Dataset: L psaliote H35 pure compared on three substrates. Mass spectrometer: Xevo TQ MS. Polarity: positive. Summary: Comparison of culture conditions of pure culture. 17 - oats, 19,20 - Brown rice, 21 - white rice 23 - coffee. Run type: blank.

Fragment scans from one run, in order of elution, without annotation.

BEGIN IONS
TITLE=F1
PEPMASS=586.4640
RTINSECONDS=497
133.0838 40
163.1162 22
221.0479 28
262.2487 27
308.3020 114
309.3016 34
315.2516 33
365.2564 66
380.2622 21
418.2501 159
419.2610 36
457.4087 36
474.3112 999
474.3987 26
475.3163 406
476.3417 22
520.1340 53
530.3810 956
531.3734 381
531.4402 22
532.3830 168
586.4726 83
END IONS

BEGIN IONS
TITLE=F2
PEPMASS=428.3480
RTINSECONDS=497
105.0716 149
121.1001 253
138.0966 253
164.0783 253
165.0942 999
177.0848 207
189.0800 253
191.1077 299
203.1127 241
205.1169 389
206.1274 758
217.1231 184
217.2177 356
217.2610 172
269.0034 241
304.2314 551
309.2846 230
312.2944 310
341.0330 148
350.1343 184
389.1971 276
401.3389 161
405.9493 264
END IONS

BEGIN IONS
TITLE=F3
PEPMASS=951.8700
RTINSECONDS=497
207.1171 186
251.1712 170
283.2647 562
335.2147 160
337.2596 165
353.2343 423
493.1601 325
501.3833 160
599.4785 165
620.4325 175
621.5100 180
651.4576 320
653.4320 218
653.4753 999
654.4740 500
656.4939 335
670.4739 459
671.4819 987
675.2390 144
794.3174 160
820.1868 155
823.6195 474
861.6088 180
934.7377 216
934.7692 189
936.3502 160
949.6751 195
949.7214 507
END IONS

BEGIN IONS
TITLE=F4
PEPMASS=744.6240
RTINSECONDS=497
95.0834 22
184.0723 40
302.2576 24
339.2878 27
602.5048 85
602.5309 30
603.5327 999
604.5366 402
605.5420 72
END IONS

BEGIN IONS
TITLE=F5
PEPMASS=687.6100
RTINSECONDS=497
50.9187 213
102.1286 999
137.0551 203
184.0739 749
192.9779 228
204.1774 185
261.2603 391
267.9877 185
297.1056 282
319.2345 195
337.1872 337
340.2865 185
345.0045 232
345.0192 430
345.2004 185
357.0639 257
365.1995 195
383.2190 228
411.2112 282
415.3220 195
548.4884 195
574.5035 272
587.4451 174
603.5113 228
603.5474 391
621.4440 413
667.6179 185
677.4962 228
END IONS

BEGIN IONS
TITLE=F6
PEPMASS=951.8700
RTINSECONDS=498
79.0538 122
124.9961 102
185.1323 301
283.2589 337
319.2120 104
335.2214 110
351.2360 118
395.2939 134
543.4037 102
548.3672 142
600.4761 167
617.5132 114
637.4873 344
638.1657 248
639.5247 126
642.4460 106
653.4733 300
653.4993 361
654.4745 999
654.5076 552
655.4842 395
669.4703 163
670.4670 167
671.5092 362
672.4891 191
839.5756 159
850.6449 114
949.6903 391
END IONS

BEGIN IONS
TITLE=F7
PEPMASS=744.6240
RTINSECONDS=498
86.0974 21
184.0770 33
308.2975 24
337.3865 30
339.2856 37
452.3753 22
601.5172 45
602.4995 22
602.5218 34
603.5329 999
604.4942 26
604.5304 249
604.5620 163
605.5371 76
END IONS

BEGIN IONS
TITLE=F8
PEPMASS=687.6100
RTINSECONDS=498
74.0939 109
102.1260 999
109.1034 161
121.1017 94
147.0714 161
247.2311 103
285.0435 172
319.2260 89
341.0954 115
343.0119 495
344.0077 120
352.1128 89
361.0372 130
376.2506 104
408.2904 120
429.0896 146
434.3499 167
482.1358 99
533.3225 266
537.3077 255
538.1916 115
603.5414 245
633.4610 198
641.5173 156
649.4786 443
653.2429 141
669.9716 271
685.5584 104
END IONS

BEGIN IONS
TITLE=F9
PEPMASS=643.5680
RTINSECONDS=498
309.2729 939
535.3265 999
END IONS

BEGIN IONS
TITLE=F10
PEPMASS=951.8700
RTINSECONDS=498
257.1266 160
259.2095 211
283.2698 191
303.2296 134
320.2270 155
335.2134 175
367.2413 252
498.2470 144
516.4258 170
517.1708 144
575.5177 185
622.4959 191
651.4512 216
653.4678 340
654.4540 176
654.4849 769
655.4857 924
669.4647 463
670.4724 187
671.4911 999
698.4826 160
780.5796 149
811.6080 587
863.6775 314
864.6365 175
915.6650 505
935.6771 160
949.6915 597
END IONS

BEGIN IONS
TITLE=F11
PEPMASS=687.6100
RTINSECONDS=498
73.0267 172
102.1317 869
103.1325 202
149.1354 193
165.1409 245
170.9999 193
180.0497 149
208.0194 165
249.1303 184
281.1020 289
282.0471 999
332.1841 193
337.1841 324
339.1600 149
341.0204 456
415.0464 184
467.3864 202
495.2657 386
595.4295 193
600.4887 280
603.5221 324
603.5626 219
648.4654 254
648.5485 193
648.6989 175
649.4352 184
649.6811 158
685.5362 263
END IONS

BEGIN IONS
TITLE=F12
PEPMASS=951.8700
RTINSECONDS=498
95.0897 598
135.0745 170
147.1148 224
283.2501 348
283.2633 304
335.2221 278
337.2347 251
337.2689 204
352.2103 176
352.2281 198
418.3148 177
549.3691 156
611.4434 190
619.4614 380
639.4949 177
640.4991 333
641.5034 251
653.4759 536
654.4753 999
655.4824 421
671.4858 276
673.2092 177
673.4542 149
811.5984 190
863.6766 156
920.7012 462
933.6319 190
949.7112 512
END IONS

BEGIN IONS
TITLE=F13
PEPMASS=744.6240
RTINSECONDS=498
95.0875 23
125.0066 20
184.0652 103
265.2567 49
339.2818 22
461.3344 20
462.2924 20
540.4034 25
555.3288 35
575.5026 31
602.5165 86
603.5312 999
604.1273 22
604.5380 383
604.6771 35
605.5419 76
729.6136 21
END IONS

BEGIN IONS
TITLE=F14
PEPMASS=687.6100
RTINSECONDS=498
81.0682 123
95.0859 119
102.1258 999
265.2517 131
268.9963 70
282.0570 86
285.2072 70
319.2259 74
329.1552 98
331.1757 78
339.2933 184
345.0263 192
355.1204 164
467.3901 237
525.1907 115
536.3451 98
547.4882 143
549.4927 82
565.3625 86
591.3866 114
603.5141 82
621.4481 106
648.3417 237
648.4461 131
649.4775 86
669.5139 90
676.4825 86
677.4541 155
END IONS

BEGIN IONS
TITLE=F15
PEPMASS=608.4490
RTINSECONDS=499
73.0451 62
108.0635 39
147.0646 95
221.0896 210
222.0849 44
266.9936 260
267.0148 80
273.8562 38
275.1992 38
281.0368 88
281.0486 120
320.3844 44
326.9601 98
328.9597 67
331.7500 57
336.3689 36
341.0201 48
341.1760 45
355.0700 999
356.0721 466
363.0617 73
401.9858 50
402.9906 50
431.9134 36
452.9305 70
463.7518 44
505.7540 47
551.3307 38
END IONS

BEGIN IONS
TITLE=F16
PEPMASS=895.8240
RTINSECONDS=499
97.0987 212
103.1294 262
132.0870 464
137.1334 353
184.0696 252
300.1873 434
307.2659 212
397.2587 222
401.3239 252
466.3440 252
539.4435 212
580.4378 232
597.4946 232
599.5031 313
600.4811 212
613.6288 343
615.4564 333
617.4725 999
618.4737 212
628.5446 212
698.2932 414
712.5523 535
793.5988 343
843.5856 333
852.6116 242
876.7448 293
881.2968 242
893.6754 252
END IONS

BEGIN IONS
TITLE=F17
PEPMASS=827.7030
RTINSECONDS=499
144.0943 269
166.0592 284
235.0991 407
242.2929 210
264.2649 234
282.2806 999
336.2238 259
439.3609 234
449.3744 210
531.3627 752
531.3848 370
549.3987 222
600.5018 308
629.4823 210
639.5103 298
641.5005 222
643.4854 271
643.5223 481
646.6171 703
648.6207 358
656.4839 419
668.6108 222
691.5992 222
727.5312 284
729.4910 419
738.2299 247
783.2542 210
795.5671 222
END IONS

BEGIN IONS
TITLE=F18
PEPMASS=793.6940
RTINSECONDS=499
102.1293 180
135.1163 292
136.0768 426
211.0273 223
227.1378 337
281.1762 191
301.2211 180
425.2594 292
461.3675 830
491.4004 168
493.3518 325
494.3625 438
496.3813 886
511.3787 179
515.3995 258
516.3220 426
575.4702 337
621.4888 538
622.4958 999
637.1151 236
706.0745 213
722.9489 168
728.5222 258
735.4512 703
747.4529 168
753.6653 191
761.5849 236
780.7470 314
END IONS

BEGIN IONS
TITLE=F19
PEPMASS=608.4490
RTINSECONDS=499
121.1013 186
185.0086 138
207.0323 136
221.0829 400
243.2023 32
266.9978 160
281.0401 100
281.0573 62
282.0436 47
285.0110 34
308.3038 47
311.2899 37
313.2740 42
355.0459 89
355.0739 999
355.1892 61
356.0659 293
356.0954 55
357.0703 49
400.9882 91
402.9723 49
490.0594 40
519.4111 58
552.3319 115
558.4777 57
568.4473 37
598.8717 65
604.5362 99
END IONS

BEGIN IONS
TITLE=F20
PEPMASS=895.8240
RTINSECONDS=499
80.0587 143
111.1180 701
215.1414 402
245.2244 231
259.2036 143
262.2226 170
276.2362 150
283.1708 143
287.1631 279
339.2451 157
460.3483 157
482.2011 293
552.4630 163
579.4204 150
589.4993 150
601.4609 136
601.5054 218
612.4841 150
613.4615 143
614.4702 463
617.4360 999
617.4922 177
618.4849 626
653.4786 163
782.6584 190
785.6116 218
878.7366 170
894.3193 136
END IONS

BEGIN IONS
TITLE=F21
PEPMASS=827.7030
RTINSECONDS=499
79.0537 303
123.1094 276
242.2930 531
337.2601 291
398.2714 999
433.2186 303
508.3385 556
517.3510 240
519.3982 202
521.4079 341
531.3782 733
534.4084 190
600.5131 266
601.5012 632
603.5443 240
615.4921 202
616.3194 215
627.4854 240
639.4808 556
646.6149 202
646.6590 278
647.6219 303
650.8243 253
666.6522 253
683.4624 202
714.5473 215
726.3582 227
762.5231 430
END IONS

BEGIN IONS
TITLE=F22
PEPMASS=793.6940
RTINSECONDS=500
109.0995 333
123.1250 396
175.1569 285
183.1183 999
295.1924 396
335.1690 487
337.1353 460
340.2921 381
359.2976 317
363.2855 412
425.0987 349
491.3620 333
500.3014 444
505.4192 444
511.3812 333
529.3745 412
539.4064 317
545.1776 452
545.2050 444
601.5295 317
618.5340 349
622.4836 317
637.4752 365
737.5519 713
777.5350 349
777.6000 444
778.6578 317
789.0206 460
END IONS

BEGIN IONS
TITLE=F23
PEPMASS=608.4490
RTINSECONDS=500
147.0675 40
221.0846 133
222.0939 75
239.1001 43
253.1942 64
266.9995 85
267.9999 66
281.0535 100
282.0529 42
285.0105 66
310.3020 51
326.9771 118
327.7498 48
355.0688 999
356.0691 318
356.2654 33
365.3217 39
400.9833 160
400.9967 56
401.0276 36
415.0392 46
416.0424 95
421.3006 49
489.0500 30
551.3238 156
553.3217 33
567.4271 49
577.1250 49
END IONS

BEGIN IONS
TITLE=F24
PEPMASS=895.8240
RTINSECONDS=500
105.0733 258
135.1191 201
147.0780 193
168.1045 201
213.0583 193
275.2796 290
295.1594 201
335.2177 556
339.2920 193
416.3650 322
433.2275 338
508.3423 266
515.3786 346
521.4301 218
540.4410 226
575.4091 250
580.4455 251
589.4848 999
614.4576 210
615.4854 330
616.4592 201
617.4577 258
632.5179 322
682.5679 226
696.5833 218
751.5234 306
797.6351 346
804.3480 580
END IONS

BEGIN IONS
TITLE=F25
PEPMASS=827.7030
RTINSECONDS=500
185.0669 509
243.2083 345
243.2825 345
263.2401 309
294.8458 999
349.2024 381
480.2545 363
483.3816 418
510.3944 381
531.4059 291
534.4431 327
545.3541 473
545.3888 418
546.3788 291
548.3755 291
583.2668 309
599.4979 363
619.5354 418
656.4468 400
657.5154 345
685.5453 436
749.6072 618
767.4863 327
783.6189 345
785.5476 309
789.3566 381
808.6624 418
825.5784 545
END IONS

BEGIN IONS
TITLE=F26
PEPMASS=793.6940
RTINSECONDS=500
78.0391 145
184.0645 145
187.1487 154
249.1527 145
265.2603 191
372.2188 999
381.1753 245
471.1541 345
507.4269 200
511.3742 300
513.3640 372
514.3427 145
515.3303 200
591.4781 191
604.5419 182
609.5027 173
620.4552 272
621.4652 154
703.4383 145
735.4757 154
750.6182 163
752.5488 191
753.5223 173
760.5871 154
761.4603 563
762.5547 263
763.5098 236
778.6033 163
END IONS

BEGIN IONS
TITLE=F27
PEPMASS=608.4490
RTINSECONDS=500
73.0461 67
147.0645 40
207.0519 81
221.0856 324
221.1012 90
222.0856 60
237.0629 40
265.0721 77
267.0008 236
267.9934 58
268.9983 56
281.0505 151
282.0511 56
325.0124 53
337.0860 44
355.0709 999
355.0906 187
355.2395 49
356.0673 111
385.3143 48
551.3270 197
560.5419 56
567.1755 86
577.1198 65
578.1127 51
579.1268 58
590.3893 63
593.5951 42
END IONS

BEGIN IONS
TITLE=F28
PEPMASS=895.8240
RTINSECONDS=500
81.0691 402
187.1492 347
222.1876 402
226.1720 389
262.2227 430
404.3197 291
425.3716 333
453.4073 236
469.3123 264
597.4124 402
598.5044 999
599.4681 278
600.4843 444
614.4806 333
617.4869 500
618.1196 291
619.5444 347
637.5175 278
655.5076 305
668.6200 333
701.4155 291
710.5758 347
766.5150 597
782.5564 597
794.5654 250
809.6779 389
837.6486 250
841.6887 278
END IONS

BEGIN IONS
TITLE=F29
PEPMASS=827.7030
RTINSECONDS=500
191.1811 739
195.1731 575
209.0846 328
242.2742 457
249.2253 299
261.2287 301
369.3397 274
453.2029 479
497.4057 315
506.3225 328
509.4065 465
531.3859 999
537.4194 383
545.3580 328
545.3961 287
577.5337 342
599.4894 478
603.5072 424
639.4886 493
640.4990 985
646.6008 506
647.6287 643
726.5237 328
745.4538 821
786.5477 274
788.3880 287
809.5942 407
825.6072 794
END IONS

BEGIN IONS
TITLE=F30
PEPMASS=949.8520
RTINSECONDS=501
195.1239 220
283.2689 78
319.2305 164
335.2188 82
336.2268 72
353.1743 56
599.4991 91
608.5649 128
613.4239 56
621.4676 90
652.4279 67
652.4642 56
653.4741 999
654.4631 166
654.4882 191
655.4835 210
655.6984 68
656.4857 100
669.4739 473
670.4767 60
680.5018 54
693.5496 54
741.5905 54
860.6800 90
861.5974 58
888.1758 76
931.4985 142
932.7068 140
END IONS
